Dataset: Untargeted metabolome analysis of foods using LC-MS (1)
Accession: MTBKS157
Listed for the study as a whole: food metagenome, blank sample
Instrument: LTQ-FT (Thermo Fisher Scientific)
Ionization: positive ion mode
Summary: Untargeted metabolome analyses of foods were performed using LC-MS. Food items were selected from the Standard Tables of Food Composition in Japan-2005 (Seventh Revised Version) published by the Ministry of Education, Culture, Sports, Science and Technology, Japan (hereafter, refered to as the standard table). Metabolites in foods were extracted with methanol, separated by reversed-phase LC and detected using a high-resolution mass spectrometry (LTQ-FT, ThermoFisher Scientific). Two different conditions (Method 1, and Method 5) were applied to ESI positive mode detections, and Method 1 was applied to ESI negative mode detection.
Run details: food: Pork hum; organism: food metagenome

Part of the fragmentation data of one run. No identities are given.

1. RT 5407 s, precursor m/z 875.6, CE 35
abundant (> 20 %): 438.3 / 439.3
less abundant (5–20 %): 285.5 / 420.4 / 421.3 / 859.0
low abundance (≤ 5 %): 266.5 / 284.5 / 364.7 / 562.4 / 578.2 / 660.5 / 661.3 / 811.1 / 816.5 / 840.1 / 857.8 / 859.8

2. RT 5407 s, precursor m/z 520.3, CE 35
abundant (> 20 %): 184.1 / 502.5 / 503.5
low abundance (≤ 5 %): 185.2 / 258.2

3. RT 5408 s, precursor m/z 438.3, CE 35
abundant (> 20 %): 285.3 / 421.3 / 422.4
less abundant (5–20 %): 284.3 / 286.4
low abundance (≤ 5 %): 266.7 / 267.4 / 365.4 / 396.2

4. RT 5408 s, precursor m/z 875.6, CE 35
abundant (> 20 %): 420.2 / 438.2 / 439.4 / 440.4
less abundant (5–20 %): 265.9 / 267.4 / 285.0 / 422.4 / 510.3 / 662.8 / 765.4 / 841.3 / 842.2
low abundance (≤ 5 %): 395.0 / 502.5 / 633.4

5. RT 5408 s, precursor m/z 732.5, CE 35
abundant (> 20 %): 216.8 / 333.2 / 679.2 / 700.6 / 714.4

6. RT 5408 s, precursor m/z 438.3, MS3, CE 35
abundant (> 20 %): 284.4 / 420.3
less abundant (5–20 %): 394.9
low abundance (≤ 5 %): 132.2 / 266.2

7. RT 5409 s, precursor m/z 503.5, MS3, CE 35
abundant (> 20 %): 443.3 / 444.3
less abundant (5–20 %): 149.0
low abundance (≤ 5 %): 146.1 / 180.9 / 289.4 / 320.2

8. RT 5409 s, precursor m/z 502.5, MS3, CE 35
abundant (> 20 %): 443.5 / 444.4
less abundant (5–20 %): 163.0
low abundance (≤ 5 %): 176.2

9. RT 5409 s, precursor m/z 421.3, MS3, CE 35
abundant (> 20 %): 267.3
less abundant (5–20 %): 266.3

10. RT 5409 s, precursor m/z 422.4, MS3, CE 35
abundant (> 20 %): 266.3 / 267.4 / 268.4
low abundance (≤ 5 %): 177.2

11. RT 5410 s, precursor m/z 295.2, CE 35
abundant (> 20 %): 277.3
low abundance (≤ 5 %): 161.2 / 179.1 / 241.3 / 259.3

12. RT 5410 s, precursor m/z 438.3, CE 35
abundant (> 20 %): 285.3 / 421.3 / 422.3
less abundant (5–20 %): 284.3 / 286.4
low abundance (≤ 5 %): 266.4 / 267.4 / 268.3 / 365.2 / 396.2 / 397.2

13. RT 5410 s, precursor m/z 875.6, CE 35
abundant (> 20 %): 383.6 / 438.4 / 439.6 / 440.6 / 480.5 / 583.6 / 661.6 / 787.0
less abundant (5–20 %): 284.3 / 338.8 / 631.2 / 729.6 / 735.4

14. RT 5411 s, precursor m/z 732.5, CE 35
abundant (> 20 %): 431.4 / 438.4 / 573.3 / 632.2 / 640.3 / 671.8 / 687.2 / 695.4 / 696.6 / 700.5 / 701.5 / 714.5
less abundant (5–20 %): 393.2 / 472.7 / 488.6 / 583.5 / 661.4 / 669.5

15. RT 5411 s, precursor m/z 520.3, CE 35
abundant (> 20 %): 502.4 / 503.4
less abundant (5–20 %): 184.1
low abundance (≤ 5 %): 185.0 / 438.4

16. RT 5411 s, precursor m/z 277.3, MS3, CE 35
abundant (> 20 %): 135.1 / 149.0 / 163.1 / 175.1 / 179.1 / 195.2 / 207.1 / 221.2 / 231.2 / 235.3 / 241.2 / 259.2
less abundant (5–20 %): 121.0 / 161.0 / 167.0 / 193.0 / 199.2 / 217.3

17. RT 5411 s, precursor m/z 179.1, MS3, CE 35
abundant (> 20 %): 104.9 / 133.0 / 161.0
less abundant (5–20 %): 91.2 / 94.9 / 96.8 / 121.1
low abundance (≤ 5 %): 119.2

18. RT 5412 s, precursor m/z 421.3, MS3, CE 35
abundant (> 20 %): 266.4 / 267.3
low abundance (≤ 5 %): 181.1

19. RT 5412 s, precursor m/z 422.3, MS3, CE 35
abundant (> 20 %): 266.3 / 267.3 / 268.4

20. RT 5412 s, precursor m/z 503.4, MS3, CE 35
abundant (> 20 %): 443.6 / 444.4
low abundance (≤ 5 %): 162.1 / 175.1 / 177.1 / 181.2 / 191.2 / 264.2 / 307.7 / 320.7

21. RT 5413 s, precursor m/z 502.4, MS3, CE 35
abundant (> 20 %): 443.4 / 444.4
low abundance (≤ 5 %): 162.8 / 307.2 / 319.2 / 320.4 / 485.5

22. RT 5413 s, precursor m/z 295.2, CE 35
abundant (> 20 %): 277.2
low abundance (≤ 5 %): 151.1 / 161.2 / 179.0 / 241.2 / 259.3

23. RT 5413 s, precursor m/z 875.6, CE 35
abundant (> 20 %): 399.4 / 438.4 / 439.4 / 440.3 / 619.5 / 859.6
less abundant (5–20 %): 420.2 / 421.5 / 816.0 / 841.4
low abundance (≤ 5 %): 285.4 / 573.6 / 591.7 / 762.1 / 795.5

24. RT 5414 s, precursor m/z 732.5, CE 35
abundant (> 20 %): 383.3 / 398.4 / 472.5 / 522.3 / 647.5 / 655.1 / 670.7 / 688.6 / 701.4

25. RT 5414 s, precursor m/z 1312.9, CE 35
abundant (> 20 %): 1267.2 / 1294.0
less abundant (5–20 %): 455.1 / 750.5

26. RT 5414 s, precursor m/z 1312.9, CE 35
abundant (> 20 %): 553.5 / 557.6

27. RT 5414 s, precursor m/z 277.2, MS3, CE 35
abundant (> 20 %): 135.0 / 149.1 / 163.0 / 207.1 / 221.2 / 231.2 / 241.3 / 259.2
less abundant (5–20 %): 121.0 / 161.1 / 175.1 / 177.2 / 181.1 / 189.1 / 195.1 / 199.1 / 217.2 / 235.3

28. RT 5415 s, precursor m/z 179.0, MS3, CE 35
abundant (> 20 %): 107.0 / 133.1 / 161.1
less abundant (5–20 %): 90.9 / 112.9

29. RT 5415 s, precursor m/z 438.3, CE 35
abundant (> 20 %): 284.3 / 420.4
less abundant (5–20 %): 266.4
low abundance (≤ 5 %): 364.4 / 395.2

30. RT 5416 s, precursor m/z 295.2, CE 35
abundant (> 20 %): 277.2
low abundance (≤ 5 %): 151.0 / 161.1 / 179.1 / 241.2 / 259.2

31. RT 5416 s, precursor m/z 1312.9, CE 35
abundant (> 20 %): 789.3
less abundant (5–20 %): 757.1 / 780.2

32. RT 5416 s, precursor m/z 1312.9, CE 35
abundant (> 20 %): 957.5 / 1233.5

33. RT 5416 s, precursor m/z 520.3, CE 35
abundant (> 20 %): 502.4 / 503.5
less abundant (5–20 %): 184.0
low abundance (≤ 5 %): 185.0 / 485.3

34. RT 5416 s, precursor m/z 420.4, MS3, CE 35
abundant (> 20 %): 266.4

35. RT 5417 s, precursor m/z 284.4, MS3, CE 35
abundant (> 20 %): 266.3
less abundant (5–20 %): 240.3
low abundance (≤ 5 %): 95.0 / 97.2 / 97.9 / 106.4 / 112.1 / 139.9

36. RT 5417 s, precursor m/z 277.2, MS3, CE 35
abundant (> 20 %): 135.0 / 149.1 / 163.1 / 195.0 / 221.2 / 241.2 / 259.2
less abundant (5–20 %): 120.9 / 147.1 / 161.1 / 166.9 / 175.1 / 177.1 / 193.0 / 207.0 / 217.2 / 231.2 / 235.1

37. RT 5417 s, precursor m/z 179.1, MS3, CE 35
abundant (> 20 %): 118.9 / 161.1
less abundant (5–20 %): 95.0 / 113.2 / 121.1 / 133.0
low abundance (≤ 5 %): 80.9 / 90.9 / 98.9 / 104.9

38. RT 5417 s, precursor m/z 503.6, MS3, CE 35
abundant (> 20 %): 443.4 / 444.3
less abundant (5–20 %): 263.1
low abundance (≤ 5 %): 163.0 / 181.1 / 268.4 / 292.2 / 319.1 / 411.5

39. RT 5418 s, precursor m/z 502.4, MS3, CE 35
abundant (> 20 %): 443.4 / 444.4
less abundant (5–20 %): 263.5 / 307.6
low abundance (≤ 5 %): 162.8 / 166.0 / 170.5 / 180.1 / 180.9 / 318.9

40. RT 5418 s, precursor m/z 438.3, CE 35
abundant (> 20 %): 284.3 / 420.4
low abundance (≤ 5 %): 266.4 / 364.4 / 395.1

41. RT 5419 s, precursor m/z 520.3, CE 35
abundant (> 20 %): 184.0 / 502.4

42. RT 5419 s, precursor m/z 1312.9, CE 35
abundant (> 20 %): 457.8 / 1025.1 / 1272.0
less abundant (5–20 %): 866.1 / 1158.4

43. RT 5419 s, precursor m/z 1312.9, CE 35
abundant (> 20 %): 569.1 / 754.4

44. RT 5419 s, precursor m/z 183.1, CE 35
abundant (> 20 %): 146.9 / 164.9
less abundant (5–20 %): 129.0
low abundance (≤ 5 %): 68.8

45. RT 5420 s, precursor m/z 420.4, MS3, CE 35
abundant (> 20 %): 266.3

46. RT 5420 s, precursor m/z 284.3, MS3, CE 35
abundant (> 20 %): 266.3
less abundant (5–20 %): 108.9 / 240.2
low abundance (≤ 5 %): 95.0 / 96.9 / 98.0 / 111.0 / 111.7 / 123.1

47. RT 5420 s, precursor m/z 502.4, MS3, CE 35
abundant (> 20 %): 443.3
less abundant (5–20 %): 163.0
low abundance (≤ 5 %): 155.3 / 166.1 / 263.1 / 301.6 / 307.4 / 319.6

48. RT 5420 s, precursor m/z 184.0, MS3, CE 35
abundant (> 20 %): 85.9 / 124.8
less abundant (5–20 %): 59.3

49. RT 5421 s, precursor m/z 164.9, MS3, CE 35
abundant (> 20 %): 147.0
less abundant (5–20 %): 128.9 / 155.6
low abundance (≤ 5 %): 68.9 / 86.9

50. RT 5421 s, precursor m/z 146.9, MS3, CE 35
abundant (> 20 %): 68.8 / 128.9
less abundant (5–20 %): 54.8 / 84.9
low abundance (≤ 5 %): 82.8

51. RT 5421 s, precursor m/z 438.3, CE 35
abundant (> 20 %): 284.3 / 420.3
low abundance (≤ 5 %): 266.4 / 364.4 / 395.3

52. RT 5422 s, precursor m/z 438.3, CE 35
abundant (> 20 %): 284.3 / 285.4 / 420.3 / 421.3
low abundance (≤ 5 %): 266.3 / 267.4 / 395.1 / 396.2

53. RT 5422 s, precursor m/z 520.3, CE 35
abundant (> 20 %): 502.5
less abundant (5–20 %): 184.0

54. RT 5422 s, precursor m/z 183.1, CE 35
abundant (> 20 %): 146.9 / 164.9
less abundant (5–20 %): 128.9
low abundance (≤ 5 %): 68.9

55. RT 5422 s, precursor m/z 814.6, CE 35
abundant (> 20 %): 796.5
low abundance (≤ 5 %): 346.0 / 516.6 / 646.9 / 662.3 / 713.5 / 755.9 / 778.6

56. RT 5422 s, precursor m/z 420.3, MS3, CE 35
abundant (> 20 %): 266.3

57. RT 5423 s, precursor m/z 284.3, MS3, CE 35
abundant (> 20 %): 240.4 / 266.4
low abundance (≤ 5 %): 97.0 / 98.1 / 112.4 / 182.1 / 264.6

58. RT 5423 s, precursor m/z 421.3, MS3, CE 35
abundant (> 20 %): 266.4 / 267.3

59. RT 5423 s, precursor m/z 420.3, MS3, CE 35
abundant (> 20 %): 266.3
low abundance (≤ 5 %): 267.4

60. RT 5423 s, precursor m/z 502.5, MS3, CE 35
abundant (> 20 %): 443.3
low abundance (≤ 5 %): 154.9 / 163.0 / 180.9 / 245.2 / 249.6 / 263.1 / 307.6 / 430.0
